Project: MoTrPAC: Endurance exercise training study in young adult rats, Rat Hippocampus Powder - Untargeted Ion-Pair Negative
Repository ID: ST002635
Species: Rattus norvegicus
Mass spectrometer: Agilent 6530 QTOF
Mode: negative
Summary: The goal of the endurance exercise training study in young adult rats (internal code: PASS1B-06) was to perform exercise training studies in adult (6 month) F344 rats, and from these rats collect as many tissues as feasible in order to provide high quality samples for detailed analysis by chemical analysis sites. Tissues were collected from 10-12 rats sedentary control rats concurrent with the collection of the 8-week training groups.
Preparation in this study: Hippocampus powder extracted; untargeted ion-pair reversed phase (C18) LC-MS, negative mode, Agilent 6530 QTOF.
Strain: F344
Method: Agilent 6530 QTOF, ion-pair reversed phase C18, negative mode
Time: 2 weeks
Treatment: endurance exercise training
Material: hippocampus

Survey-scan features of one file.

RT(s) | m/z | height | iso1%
937 | 728.440 | 1.4e3 | -
937 | 868.564 | 1.4e3 | -
938 | 788.521 | 6.0e3 | 47
938 | 130.944 | 2.9e3 | -
938 | 640.392 | 2.7e3 | -
938 | 1168.707 | 2.7e3 | 66
938 | 596.364 | 2.2e3 | 52
938 | 874.508 | 1.7e3 | -
938 | 520.313 | 1.5e3 | -
938 | 812.585 | 1.5e3 | -
938 | 957.630 | 1.3e3 | 68
938 | 1143.122 | 1.3e3 | -
938 | 365.235 | 1.2e3 | -
939 | 925.605 | 5.2e3 | 62
939 | 626.305 | 3.2e3 | 44
939 | 629.280 | 3.1e3 | -
939 | 947.585 | 3.1e3 | 44
939 | 1032.564 | 2.7e3 | 63
939 | 1117.541 | 2.5e3 | 48
939 | 572.331 | 2.4e3 | -
939 | 1124.679 | 1.9e3 | 66
940 | 972.164 | 5.8e3 | 33
940 | 571.337 | 4.2e3 | -
940 | 1057.142 | 4.2e3 | 33
940 | 605.454 | 3.6e3 | 61
940 | 396.146 | 1.9e3 | -
940 | 552.336 | 1.7e3 | -
940 | 1080.655 | 1.4e3 | -
940 | 869.563 | 1.3e3 | -
941 | 1142.119 | 3.5e3 | -
941 | 364.211 | 2.7e3 | -
941 | 361.237 | 2.6e3 | -
941 | 132.924 | 1.8e3 | -
941 | 714.261 | 1.8e3 | -
941 | 241.217 | 1.6e3 | -
941 | 550.337 | 1.3e3 | -
942 | 567.343 | 5.0e3 | -
942 | 568.357 | 3.6e3 | -
942 | 564.366 | 3.5e3 | 42
942 | 998.167 | 1.9e3 | -
942 | 1194.720 | 1.6e3 | -
942 | 443.242 | 1.5e3 | -
942 | 438.297 | 1.5e3 | -
942 | 280.160 | 1.3e3 | -
942 | 491.323 | 1.3e3 | -
942 | 439.304 | 1.3e3 | -
943 | 634.338 | 3.3e3 | 43
943 | 626.344 | 1.3e3 | -
944 | 409.271 | 2.1e3 | -
944 | 666.405 | 1.4e3 | -
944 | 622.380 | 1.4e3 | -
945 | 480.310 | 5.2e3 | 26
945 | 540.366 | 3.1e3 | 50
945 | 627.432 | 2.2e3 | 45
945 | 565.288 | 1.8e3 | -
946 | 543.342 | 6.2e3 | -
946 | 805.440 | 4.7e3 | 52
946 | 923.526 | 1.4e3 | -
947 | 586.355 | 5.3e3 | -
947 | 401.898 | 2.9e3 | -
947 | 267.232 | 1.4e3 | -
947 | 974.385 | 1.3e3 | -
948 | 415.307 | 4.0e3 | 32
948 | 952.403 | 3.9e3 | 46
948 | 464.314 | 3.6e3 | -
948 | 755.308 | 3.3e3 | -
948 | 840.285 | 3.2e3 | -
950 | 1032.368 | 3.7e3 | 50
950 | 506.326 | 2.9e3 | 37
951 | 329.249 | 4.6e3 | 31
951 | 465.319 | 2.5e3 | 38
951 | 953.041 | 1.8e3 | -
952 | 911.764 | 6.4e3 | -
952 | 566.382 | 2.9e3 | 54
952 | 596.357 | 2.9e3 | 43
952 | 610.373 | 2.2e3 | -
952 | 433.331 | 1.9e3 | -
952 | 414.227 | 1.7e3 | -
952 | 1038.019 | 1.6e3 | -
952 | 612.376 | 1.6e3 | -
953 | 1166.697 | 6.3e3 | 11
953 | 1081.719 | 6.0e3 | 11
953 | 569.358 | 4.8e3 | 34
953 | 715.416 | 2.7e3 | 43
953 | 877.498 | 2.1e3 | 77
953 | 390.309 | 2.0e3 | -
953 | 1054.349 | 1.4e3 | -
953 | 450.299 | 1.4e3 | -
953 | 702.402 | 1.3e3 | -
955 | 305.248 | 4.0e3 | -
955 | 231.944 | 2.3e3 | -
955 | 283.264 | 2.1e3 | -
955 | 546.318 | 1.5e3 | -
955 | 387.251 | 1.4e3 | -
956 | 1160.130 | 3.1e3 | -
956 | 574.332 | 2.3e3 | -
956 | 1012.180 | 1.9e3 | -
956 | 790.580 | 1.2e3 | -
957 | 820.219 | 5.7e3 | 23
957 | 990.175 | 3.5e3 | 42
957 | 1075.151 | 3.0e3 | 34
957 | 701.399 | 1.6e3 | -
957 | 712.440 | 1.5e3 | -
957 | 558.320 | 1.3e3 | -
957 | 1058.383 | 1.2e3 | 56
958 | 562.312 | 5.0e3 | 33
958 | 905.198 | 4.5e3 | 27
958 | 1106.668 | 3.9e3 | 59
958 | 552.352 | 3.4e3 | 44
958 | 562.357 | 3.2e3 | 32
958 | 1150.695 | 2.9e3 | 67
958 | 1103.694 | 2.1e3 | 50
958 | 647.290 | 1.8e3 | -
958 | 644.315 | 1.4e3 | -
958 | 499.363 | 1.4e3 | -
958 | 543.306 | 1.3e3 | -
959 | 1062.643 | 6.5e3 | 50
959 | 1003.672 | 4.7e3 | 46
959 | 349.241 | 3.4e3 | -
959 | 1173.629 | 1.8e3 | 62
960 | 1180.195 | 6.1e3 | -
960 | 1059.667 | 3.2e3 | 61
960 | 752.333 | 3.1e3 | 38
960 | 508.340 | 2.1e3 | -
960 | 728.644 | 1.3e3 | 36
960 | 558.330 | 1.2e3 | -
961 | 1193.692 | 6.3e3 | -
961 | 1015.642 | 3.9e3 | 66
961 | 143.991 | 2.4e3 | -
961 | 1066.675 | 1.9e3 | 60
961 | 1105.738 | 1.9e3 | -
961 | 746.383 | 1.8e3 | -
961 | 789.443 | 1.7e3 | 54
961 | 834.337 | 1.4e3 | -
961 | 1064.686 | 1.3e3 | -
961 | 1051.517 | 1.2e3 | 65
962 | 971.616 | 4.7e3 | 56
962 | 749.359 | 2.8e3 | 46
962 | 1022.648 | 2.7e3 | 65
962 | 837.311 | 2.2e3 | -
963 | 927.589 | 6.4e3 | 49
963 | 860.600 | 4.2e3 | 59
963 | 975.642 | 3.7e3 | 58
963 | 863.575 | 3.6e3 | 55
963 | 501.244 | 1.9e3 | -
963 | 811.677 | 1.9e3 | 73
963 | 589.195 | 1.8e3 | -
963 | 588.365 | 1.7e3 | -
963 | 1020.667 | 1.5e3 | -
963 | 923.863 | 1.5e3 | 64
963 | 1167.837 | 1.4e3 | 74
963 | 561.249 | 1.2e3 | -
964 | 883.565 | 5.4e3 | 67
964 | 504.217 | 4.4e3 | 29
964 | 618.432 | 4.1e3 | 28
964 | 425.189 | 3.7e3 | -
964 | 978.622 | 3.3e3 | 70
964 | 437.144 | 2.9e3 | -
964 | 586.530 | 2.3e3 | -
964 | 1079.783 | 2.0e3 | 68
964 | 494.330 | 1.9e3 | -
964 | 583.245 | 1.7e3 | -
964 | 1123.807 | 1.6e3 | 69
964 | 945.576 | 1.6e3 | 62
964 | 700.434 | 1.4e3 | -
964 | 592.169 | 1.3e3 | -
965 | 931.618 | 5.2e3 | 44
965 | 886.542 | 4.8e3 | -
965 | 934.596 | 4.8e3 | 51
965 | 842.514 | 3.1e3 | 42
965 | 507.192 | 2.1e3 | -
965 | 1181.195 | 2.1e3 | -
965 | 1035.757 | 1.5e3 | 67
965 | 1127.842 | 1.4e3 | 80
965 | 496.310 | 1.2e3 | -
966 | 839.538 | 5.1e3 | 57
966 | 890.572 | 4.6e3 | 53
966 | 1132.684 | 1.6e3 | 61
966 | 781.324 | 1.5e3 | -
967 | 608.394 | 5.1e3 | 42
967 | 795.514 | 3.1e3 | 59
967 | 1088.654 | 2.6e3 | 59
967 | 696.346 | 2.2e3 | 35
967 | 1085.682 | 1.4e3 | 105
967 | 630.383 | 1.3e3 | -
967 | 1039.786 | 1.2e3 | -
968 | 846.543 | 3.2e3 | 57
968 | 751.485 | 2.1e3 | -
968 | 1092.689 | 1.9e3 | 36
968 | 866.300 | 1.4e3 | 41
969 | 1044.632 | 3.3e3 | 72
969 | 997.629 | 2.5e3 | 76
969 | 1041.657 | 1.9e3 | 74
969 | 644.447 | 1.4e3 | -
970 | 537.489 | 6.3e3 | 38
970 | 799.541 | 5.6e3 | 45
970 | 1000.606 | 4.2e3 | 51
970 | 956.581 | 4.1e3 | 37
970 | 1001.658 | 2.2e3 | 64
970 | 669.461 | 2.1e3 | -
970 | 732.454 | 2.0e3 | 55
970 | 1048.665 | 1.8e3 | 69
970 | 641.473 | 1.4e3 | -
970 | 854.625 | 1.2e3 | -
971 | 804.615 | 4.4e3 | 72
971 | 755.514 | 4.3e3 | 36
971 | 635.502 | 4.3e3 | 54
971 | 416.242 | 4.1e3 | 26
971 | 451.204 | 3.7e3 | -
971 | 670.462 | 3.4e3 | 31
971 | 463.160 | 2.8e3 | -
971 | 953.604 | 2.6e3 | 64
971 | 413.268 | 2.6e3 | 37
971 | 527.259 | 2.0e3 | -
971 | 802.511 | 1.3e3 | 54
972 | 667.488 | 3.5e3 | 47
972 | 530.232 | 3.2e3 | -
972 | 909.578 | 3.0e3 | 55
972 | 1004.638 | 2.7e3 | 51
972 | 611.544 | 2.1e3 | 47
972 | 533.207 | 1.8e3 | -
972 | 612.236 | 1.4e3 | -
972 | 949.881 | 1.4e3 | 83
972 | 536.181 | 1.3e3 | -
972 | 889.724 | 1.2e3 | -
973 | 960.611 | 3.9e3 | 49
973 | 957.632 | 3.3e3 | 53
973 | 761.414 | 1.5e3 | -
973 | 904.554 | 1.5e3 | -
974 | 912.554 | 3.1e3 | -
974 | 868.540 | 2.4e3 | -
974 | 907.531 | 2.2e3 | 62
974 | 711.489 | 2.0e3 | 47
974 | 1026.199 | 1.2e3 | -
975 | 913.608 | 3.4e3 | 65
975 | 916.584 | 3.0e3 | 58
975 | 865.556 | 2.6e3 | 80
975 | 821.528 | 2.3e3 | -
976 | 869.581 | 3.8e3 | 66
976 | 872.560 | 2.8e3 | 48
976 | 546.318 | 2.1e3 | -
976 | 1122.996 | 1.5e3 | -
977 | 549.292 | 6.1e3 | 31
977 | 634.271 | 4.2e3 | 26
977 | 804.226 | 3.3e3 | 30
977 | 1144.132 | 1.5e3 | 44
977 | 828.528 | 1.4e3 | -
977 | 777.504 | 1.4e3 | 43
977 | 547.323 | 1.3e3 | -
978 | 825.560 | 3.6e3 | 50
978 | 719.248 | 3.4e3 | 44
978 | 418.299 | 2.8e3 | -
978 | 974.181 | 2.3e3 | 32
978 | 889.202 | 2.1e3 | 37
979 | 486.876 | 3.3e3 | -
979 | 781.533 | 2.8e3 | 52
979 | 435.289 | 2.2e3 | -
979 | 1059.159 | 1.8e3 | 36
980 | 882.512 | 1.3e3 | 60
981 | 569.358 | 1.6e3 | -
982 | 865.575 | 1.3e3 | -
982 | 629.451 | 1.3e3 | -
983 | 444.316 | 2.7e3 | -
983 | 316.921 | 2.5e3 | -
983 | 492.321 | 2.2e3 | 40
983 | 1049.509 | 1.9e3 | 74
983 | 490.333 | 1.7e3 | -
983 | 491.327 | 1.6e3 | -
983 | 824.601 | 1.6e3 | -
983 | 762.537 | 1.2e3 | -
984 | 405.269 | 2.7e3 | -
984 | 477.953 | 1.4e3 | -
984 | 391.295 | 1.2e3 | -
985 | 445.368 | 2.2e3 | -
985 | 826.492 | 1.3e3 | -
986 | 1166.696 | 5.7e3 | -
986 | 1049.013 | 2.0e3 | 70
986 | 496.323 | 1.8e3 | -
986 | 443.247 | 1.7e3 | -
986 | 929.113 | 1.3e3 | -
986 | 599.367 | 1.2e3 | -
987 | 933.543 | 1.6e3 | -
987 | 913.580 | 1.3e3 | 82
988 | 467.287 | 1.8e3 | -
988 | 868.064 | 1.6e3 | -
988 | 889.523 | 1.6e3 | 81
988 | 506.242 | 1.4e3 | -
988 | 891.533 | 1.2e3 | -
989 | 955.973 | 6.5e3 | -
989 | 307.265 | 2.1e3 | -
989 | 931.528 | 1.3e3 | -
990 | 861.503 | 3.1e3 | 63
990 | 269.248 | 2.9e3 | -
990 | 351.252 | 1.5e3 | -
990 | 580.342 | 1.5e3 | -
991 | 1115.501 | 3.5e3 | 113
991 | 1117.003 | 1.6e3 | -
991 | 819.592 | 1.5e3 | -
991 | 1104.027 | 1.4e3 | -
992 | 1083.024 | 5.0e3 | 132
992 | 1094.016 | 2.2e3 | 107
992 | 1157.989 | 2.0e3 | 117
993 | 1116.503 | 3.2e3 | -
993 | 1136.504 | 1.4e3 | 102
995 | 748.485 | 1.5e3 | -
995 | 459.327 | 1.4e3 | -
995 | 1104.529 | 1.3e3 | -
996 | 850.534 | 1.2e3 | -
999 | 572.314 | 1.6e3 | -
1000 | 763.544 | 1.5e3 | -
1001 | 881.507 | 1.2e3 | -
1002 | 905.555 | 1.3e3 | -
1003 | 651.404 | 1.3e3 | -
1004 | 417.322 | 3.7e3 | -
1005 | 793.578 | 3.5e3 | -
1005 | 544.281 | 2.9e3 | -
1005 | 415.322 | 2.0e3 | -
1005 | 891.536 | 1.4e3 | 81
1005 | 1048.469 | 1.2e3 | 46
1007 | 418.326 | 1.4e3 | -
1008 | 458.331 | 4.0e3 | -
1008 | 494.329 | 1.9e3 | -
1008 | 415.327 | 1.8e3 | -
1008 | 805.568 | 1.7e3 | -
1009 | 847.522 | 1.4e3 | -
1011 | 729.594 | 2.4e3 | -
1011 | 1083.024 | 2.4e3 | 107
1011 | 847.575 | 1.4e3 | -
1011 | 590.392 | 1.4e3 | -
1012 | 820.589 | 1.3e3 | -
1013 | 1094.011 | 1.2e3 | -
1015 | 484.276 | 1.5e3 | -
1015 | 1054.228 | 1.4e3 | 46
1015 | 1002.621 | 1.2e3 | -
1015 | 743.646 | 1.2e3 | -
1016 | 794.541 | 3.4e3 | -
1016 | 903.468 | 2.5e3 | 76
1016 | 820.552 | 1.6e3 | -
1016 | 959.628 | 1.2e3 | -
1017 | 1018.011 | 4.7e3 | 87
1017 | 544.423 | 1.2e3 | -
1018 | 960.598 | 1.3e3 | -
1018 | 915.597 | 1.3e3 | -
1019 | 830.520 | 1.2e3 | 51
1020 | 359.296 | 2.4e3 | -
1020 | 886.571 | 1.9e3 | -
1020 | 639.400 | 1.4e3 | -
1021 | 649.526 | 4.8e3 | 53
1021 | 613.560 | 4.6e3 | 50
1021 | 535.223 | 3.1e3 | 44
1021 | 895.770 | 3.1e3 | 82
1021 | 652.503 | 2.7e3 | 55
1021 | 507.279 | 2.4e3 | -
1021 | 731.535 | 1.7e3 | -
1021 | 873.775 | 1.5e3 | -
1021 | 696.255 | 1.3e3 | -
1022 | 529.274 | 4.8e3 | 40
1022 | 1011.857 | 4.2e3 | 57
1022 | 425.276 | 4.2e3 | -
1022 | 1029.874 | 4.1e3 | 77
1022 | 465.176 | 3.7e3 | -
1022 | 428.251 | 3.2e3 | -
1022 | 614.251 | 2.7e3 | 29
1022 | 753.524 | 2.4e3 | -
1022 | 611.277 | 1.7e3 | -
1022 | 957.637 | 1.5e3 | -
1022 | 759.475 | 1.5e3 | -
1022 | 462.202 | 1.2e3 | -
1023 | 453.219 | 6.1e3 | 23
1023 | 756.498 | 2.9e3 | 56
1023 | 431.226 | 2.9e3 | -
1023 | 617.225 | 2.2e3 | -
1023 | 754.527 | 2.1e3 | -
1023 | 835.529 | 1.6e3 | -
1023 | 841.476 | 1.3e3 | -
1023 | 890.531 | 1.3e3 | -
1024 | 538.198 | 1.6e3 | -
1024 | 467.172 | 1.3e3 | -
1025 | 510.255 | 2.5e3 | -
1025 | 429.253 | 1.7e3 | -
1025 | 426.278 | 1.5e3 | -
1025 | 1069.597 | 1.4e3 | 105
1025 | 620.201 | 1.4e3 | -
1026 | 947.968 | 2.7e3 | 133
1026 | 937.478 | 2.5e3 | 86
1026 | 842.581 | 1.3e3 | -
1027 | 957.473 | 2.7e3 | 78
1027 | 391.287 | 1.8e3 | -
1027 | 593.551 | 1.6e3 | -
1027 | 743.634 | 1.3e3 | -
1027 | 513.229 | 1.3e3 | -
1028 | 793.537 | 6.4e3 | -
1028 | 564.345 | 3.5e3 | 55
1028 | 958.965 | 2.4e3 | 94
1028 | 394.258 | 1.8e3 | -
1028 | 572.312 | 1.5e3 | 48
1029 | 1065.535 | 3.4e3 | -
1029 | 1116.026 | 2.8e3 | -
1029 | 810.499 | 1.5e3 | -
1030 | 1105.039 | 4.1e3 | 124
